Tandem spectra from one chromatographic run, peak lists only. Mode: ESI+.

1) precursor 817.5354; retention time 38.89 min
strong (>30%): 481.335 576.348 632.379
medium (5-30%): 219.239 457.276 479.172 687.594 688.449 758.608 799.533
weak (<5%): 184.092 203.137 339.190 431.275 455.325 459.211 461.374 463.219 464.345 465.271 507.324 578.206 624.031 629.824 630.866 635.215 695.548 716.658 719.519 723.741 730.560 732.637 735.445 757.308 760.499 773.283

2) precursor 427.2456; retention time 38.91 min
strong (>30%): 247.001 261.026 269.153 329.084
medium (5-30%): 129.008 178.927 287.173 409.196
weak (<5%): 111.104 141.164 147.041 165.029 180.032 194.964 248.082 251.197 262.069 263.106 277.073 327.315 330.134 343.210 345.209 347.179 367.223 371.238 391.141 410.280 411.210

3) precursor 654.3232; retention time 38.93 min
strong (>30%): 269.207 311.290
medium (5-30%): 100.110 184.070 185.075 283.259 297.241 549.326 567.331 595.362 654.314
weak (<5%): 95.084 106.867 133.085 151.990 171.044 173.048 181.017 186.074 191.911 245.720 255.229 288.310 310.039 325.271 339.737 422.679 581.241 607.827

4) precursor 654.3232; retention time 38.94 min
strong (>30%): 269.181 311.273 636.321 637.411
medium (5-30%): 184.100 283.300 299.285 300.159 402.177 442.174 448.215 514.070 533.082 549.526 555.324 567.355 568.697 593.318 594.362 595.463 596.475 598.380 609.826 644.782
weak (<5%): 354.081 370.307 395.423 472.497 482.698 484.317 493.348 507.219 512.300 543.043 610.436 650.206

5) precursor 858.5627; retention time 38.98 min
strong (>30%): 184.044 673.654 771.528 799.128 840.548 841.704
medium (5-30%): 189.156 284.167 308.307 327.263 333.281 336.935 474.578 496.364 520.538 521.338 574.561 598.680 644.350 672.368 677.440 691.656 697.107 717.739 724.303 773.682 797.863 800.937 802.339 813.211 814.820 822.033 822.803 826.624 827.738 849.219

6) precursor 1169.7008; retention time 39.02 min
strong (>30%): 461.130 538.728 695.476 763.527 807.005 815.454 973.470 1024.411 1089.655 1101.683 1108.914 1109.825 1125.649 1127.525 1139.395
medium (5-30%): 396.723 435.956 450.903 548.079 597.417 598.952 604.451 607.212 639.397 657.363 661.692 691.338 880.264 886.268 896.932 1078.518 1085.047 1105.690 1151.594

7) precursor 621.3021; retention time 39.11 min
strong (>30%): 509.218 565.251
medium (5-30%): 241.156 271.209 335.159 433.174
weak (<5%): 159.027 215.124 223.062 243.156 279.102 377.105 453.133 565.852

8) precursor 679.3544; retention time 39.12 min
strong (>30%): 661.489 662.479
medium (5-30%): 184.124 209.134 311.245 368.084 380.282 390.361 423.351 451.396 468.237 503.483 521.451 536.406 580.839 591.125 594.256 617.649 620.940 652.010 663.142 670.543 671.389
weak (<5%): 265.266 323.294 359.298 369.371 411.219 504.386 526.446 616.538 618.464 619.387 633.494 635.313 643.626

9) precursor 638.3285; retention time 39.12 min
strong (>30%): 526.174 582.237
medium (5-30%): 393.084 394.083 420.799 525.172 581.239
weak (<5%): 208.915 211.851 312.307 426.763 502.294 509.928 512.161 573.295

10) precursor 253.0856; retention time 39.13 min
strong (>30%): 108.925 116.966 168.981 195.033 229.920
medium (5-30%): 95.084 109.100 123.115 126.935 132.961 150.953 150.971 193.000 196.167 211.026 235.164 235.200 239.915
weak (<5%): 97.100 98.982 101.879 110.111 135.856 137.094 151.108 163.930 179.140 193.095 207.210 211.014 217.193 235.126

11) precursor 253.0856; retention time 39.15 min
strong (>30%): 192.925 194.961 210.956 235.093
medium (5-30%): 165.075 169.083 197.099 207.144 217.241 225.225 236.159
weak (<5%): 109.145 111.119 122.934 127.088 138.129 139.036 140.988 147.111 149.116 150.076 150.962 153.001 156.114 157.069 175.047 177.057 179.123 183.080 189.936 194.033 196.253 209.116 238.176

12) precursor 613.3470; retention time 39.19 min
strong (>30%): 356.126 357.179 358.095 489.409 595.352 596.297
medium (5-30%): 201.101 241.096 355.018 402.953 418.112 439.114 446.445 449.185 455.424 467.399 487.114 511.184 516.220 525.360 526.525 527.463 528.726 534.998 539.361 552.421 554.532 555.840 558.559 569.397 570.455 577.514 578.546 579.857 581.487 600.308

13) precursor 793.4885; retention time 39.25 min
strong (>30%): 120.964 335.253 337.269 339.284 455.210 457.226 459.241
medium (5-30%): 184.071 195.000 336.061 357.235 359.250 361.267
weak (<5%): 95.084 109.100 121.099 123.114 126.959 146.979 167.915 176.990 180.909 437.195 439.217 441.230 488.066 522.242 542.849 601.926 683.231

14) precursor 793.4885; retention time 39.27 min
strong (>30%): 455.189 457.223 459.248
medium (5-30%): 337.245 357.303 775.514
weak (<5%): 335.280 336.061 358.753 359.383 439.239 441.241 459.875 481.376 483.297 533.349 673.532 734.548 763.216 776.520 784.168 785.112

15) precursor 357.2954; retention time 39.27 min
strong (>30%): 115.037 267.964 316.854
medium (5-30%): 227.922 237.917 276.811 287.003 326.849
weak (<5%): 105.068 106.872 120.113 128.953 166.090 183.057 245.170 313.013 339.011

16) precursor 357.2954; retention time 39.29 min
strong (>30%): 115.055 245.098 339.240
medium (5-30%): 113.140 133.004 227.076 283.257 297.193 322.220 340.279
weak (<5%): 127.062 153.053 161.211 166.974 181.170 191.079 203.191 204.095 217.079 220.118 225.046 229.288 233.095 239.157 241.199 247.156 255.133 269.255 272.855 295.103 299.323 301.238 313.194 315.227 315.858 321.362

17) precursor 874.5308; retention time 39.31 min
strong (>30%): 689.746 787.629 816.606 856.765
medium (5-30%): 544.288 590.213 622.172 645.801 667.209 673.801 724.546 732.242 737.482 753.177 784.592 789.391 792.554 794.319 796.790 811.846 814.451 815.714 830.232 838.593 865.663
weak (<5%): 249.107 347.200 413.986 538.357 729.599 776.813 790.078 795.476 812.597 847.666 857.619

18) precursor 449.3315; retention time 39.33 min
strong (>30%): 393.192 431.324
medium (5-30%): 123.050 137.141 166.175 207.112 273.209 279.217 345.100 361.367 364.022 365.151 375.167 381.876 389.017 391.264 392.201 394.250 406.495 414.487 421.344 422.936 432.046 440.442 443.350
weak (<5%): 176.104 195.118 204.189 219.239 237.140 239.248 275.258 293.261 307.124 387.101 408.394

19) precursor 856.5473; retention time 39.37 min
strong (>30%): 184.070 283.015
medium (5-30%): 284.019 574.482 769.462
weak (<5%): 95.010 118.118 124.998 299.314 324.117 463.211 559.628 573.485 596.439 612.107 661.253 668.152 693.617

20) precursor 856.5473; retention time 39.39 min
strong (>30%): 282.956 574.507 596.582 769.614 838.509
medium (5-30%): 184.147 499.360 501.205 503.283 505.327 518.359 523.229 595.894 613.415 671.586 770.484 771.809 780.858 781.811 797.871 818.543 830.584
weak (<5%): 408.374 448.316 572.368 593.774 653.775 672.479 706.627 784.087 797.018 798.620 800.810 811.551 828.226 839.465

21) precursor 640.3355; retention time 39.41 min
strong (>30%): 361.268 584.243
medium (5-30%): 93.017 117.067 177.141 182.203 203.177 264.828 279.979 280.164 283.261 416.004 444.869 445.922 447.733 496.473 506.358

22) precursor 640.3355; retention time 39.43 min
strong (>30%): 280.170 584.306 622.420 623.498
medium (5-30%): 179.141 249.209 262.183 283.201 300.089 302.270 311.190 331.217 341.418 361.397 403.360 410.361 414.347 439.220 478.177 517.254 518.381 520.269 524.250 536.338 542.503 555.055 559.597 576.593 580.148 581.631 582.618 583.258 596.962 601.863 614.369 615.110

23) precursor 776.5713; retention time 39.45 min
strong (>30%): 184.059 717.491 758.665
medium (5-30%): 591.519 688.181 716.421
weak (<5%): 186.071 247.172 383.427 394.350 408.114 420.884 468.357 485.249 492.233 507.306 521.014 533.720 576.584 577.507 612.320 615.602 643.388 647.256 656.377 667.200 670.262 676.558 678.866 718.285 730.231 733.673 734.607 740.411 744.443 759.428

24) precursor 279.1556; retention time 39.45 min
strong (>30%): 149.021 223.048
medium (5-30%): 95.084 123.116 135.115 205.035 243.210 261.217

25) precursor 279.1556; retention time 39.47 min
strong (>30%): 205.123 261.298
medium (5-30%): 149.058 151.037 167.050 219.066 223.262 243.262 251.106
weak (<5%): 115.145 123.125 124.090 130.100 145.156 147.081 163.127 175.010 179.136 182.158 187.209 189.050 191.057 215.189 221.137 222.251 228.081 233.139 237.279 244.265 262.160

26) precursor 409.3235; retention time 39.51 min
strong (>30%): 391.322
medium (5-30%): 179.103 233.277 289.704 291.028 297.108 335.198 349.250 350.735 351.373 353.159 365.290 366.167 373.301 379.319 380.117 381.156 392.232
weak (<5%): 70.895 139.163 176.992 181.105 191.036 205.051 223.174 246.156 261.281 279.083 283.309 288.001 299.148 307.210 324.016 332.751 337.385 361.377

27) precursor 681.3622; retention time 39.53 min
strong (>30%): 483.490 621.358 623.383 625.377 627.186 638.068 639.568 645.090 663.426
medium (5-30%): 183.917 279.096 283.327 351.293 357.284 437.372 449.398 487.172 495.424 496.541 501.670 518.244 557.939 561.502 575.068 581.232 596.334 599.407 607.437 617.760 618.373 620.629 633.395 636.967 652.091 657.162 664.727

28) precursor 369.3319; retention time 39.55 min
strong (>30%): 369.330
medium (5-30%): 95.084 97.100 109.100 123.115 313.306 324.322 327.073
weak (<5%): 102.090 103.074 106.085 107.084 111.115 121.099 125.094 125.131 135.115 137.131 139.110 147.114 149.130 151.146 161.130 201.181 215.196 243.230 277.284 295.295

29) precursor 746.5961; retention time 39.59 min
strong (>30%): 184.036
medium (5-30%): 547.402 605.631 661.457 687.538 728.570 729.605
weak (<5%): 166.071 184.882 219.265 312.178 314.349 337.385 339.343 412.248 441.443 463.387 464.475 482.753 508.491 542.365 572.548 624.705 629.082 631.774 645.424 649.590 670.655 673.762 686.148 688.297 690.600 702.544 703.393 710.441 711.467

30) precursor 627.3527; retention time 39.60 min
strong (>30%): 117.068 450.971
medium (5-30%): 283.255 304.947 347.357 348.869 366.877 372.126 374.851 451.971 465.778 540.875 549.012

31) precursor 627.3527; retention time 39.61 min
strong (>30%): 221.067 341.274 429.219 505.370
medium (5-30%): 193.060 207.108 251.119 297.122 309.211 325.208 342.152 343.212 353.276 504.329 509.198 527.328 540.827 569.309 571.549 591.138 609.579 610.374
weak (<5%): 166.938 233.272 323.242 351.265 384.315 393.324 423.247 510.558 542.128 543.509 549.559 551.454 568.441 569.947

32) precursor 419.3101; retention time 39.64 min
strong (>30%): 127.070 275.102 293.138
medium (5-30%): 85.098 148.950 261.070 289.223
weak (<5%): 141.110 167.038 273.854 279.190 307.188 401.349

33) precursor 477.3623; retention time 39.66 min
strong (>30%): 417.130 459.253 460.357
medium (5-30%): 155.051 163.120 179.205 193.009 197.210 237.058 239.272 267.295 268.083 269.277 283.345 312.197 318.236 319.302 333.162 345.425 349.331 358.933 383.273 387.316 389.476 406.341 407.244 419.143 433.107 433.898 435.215 438.358 446.514 447.712 449.310 457.152 462.042

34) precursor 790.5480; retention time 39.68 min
strong (>30%): 605.597 731.655
medium (5-30%): 184.082 436.202 459.254 525.445 590.416 644.829 649.580 650.403 695.244 696.316 723.689 731.009 772.608 774.120 781.022
weak (<5%): 185.184 339.106 390.158 464.325 509.273 542.657 547.251 589.547 606.692 617.671 656.257 672.356 677.132 687.099 692.605 705.372 727.496 741.689 754.325

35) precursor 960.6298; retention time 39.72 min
strong (>30%): 286.891 524.434 700.458 798.788 820.553 840.202 873.932 875.546 884.627 900.541 901.908 902.618 929.566 942.464 943.658
medium (5-30%): 312.084 510.586 533.686 562.171 634.295 639.825 646.424 660.655 664.361 686.608 719.680 721.602 749.406 751.882 756.975 773.867 801.343 824.818 841.625 878.429 923.870

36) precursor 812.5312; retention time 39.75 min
strong (>30%): 207.889 605.573 627.610 714.661 725.543
medium (5-30%): 184.036 336.147 505.345 528.290 544.350 595.393 629.635 672.515 691.274 726.392 727.199 737.323 753.607 754.412 756.284 766.478 767.453 768.450 794.438 796.505
weak (<5%): 394.363 448.426 454.224 478.528 578.320 583.491 637.429 727.933 738.550 783.519 784.444

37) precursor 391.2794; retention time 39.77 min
strong (>30%): 113.077 148.971 279.112
medium (5-30%): 166.966 261.035 373.275
weak (<5%): 149.957 251.000 331.198 345.230 374.318

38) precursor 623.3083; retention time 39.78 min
strong (>30%): 623.307
medium (5-30%): 184.070 271.202 272.205 273.208 280.114 336.175 434.151 435.153 510.180 511.183
weak (<5%): 117.009 147.114 148.118 159.077 185.074 213.161 214.164 215.140 216.143 217.146 223.048 224.052 225.054 244.174 244.993 279.111 281.115 335.174 337.178 378.091 379.093 433.147 454.119 455.121 567.243

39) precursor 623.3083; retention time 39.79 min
strong (>30%): 511.172 567.298
medium (5-30%): 243.283 272.205 335.123 336.233 337.268 434.207 435.172 510.302 566.361 605.216
weak (<5%): 184.061 185.098 215.141 216.152 241.246 242.107 271.234 273.165 279.099 280.219 280.998 351.135 378.148 433.185 453.151 454.181 455.382 491.398 509.347 538.310 563.182 565.293 581.004 593.377

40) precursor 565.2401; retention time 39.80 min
strong (>30%): 215.140 223.048 271.201 279.110 335.172 453.116 509.177 565.239
medium (5-30%): 104.106 117.008 128.952 133.083 159.078 171.135 184.070 193.038 195.032 213.160 231.074 241.058 243.170 269.045 297.122 321.026 377.087 397.055 424.381
weak (<5%): 97.101 109.099 122.902 175.013 202.857 219.169 313.359 330.704 363.170

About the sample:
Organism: Homo sapiens
Instrument: LTQ Orbitrap Velos
Strain: Calu-3
Material: cultured lung cells, lipid extract
Extract: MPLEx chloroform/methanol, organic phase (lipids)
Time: 24 h
Method: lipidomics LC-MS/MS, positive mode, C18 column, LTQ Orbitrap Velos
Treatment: pandemic H1N1 influenza virus (Cal04)
Dataset: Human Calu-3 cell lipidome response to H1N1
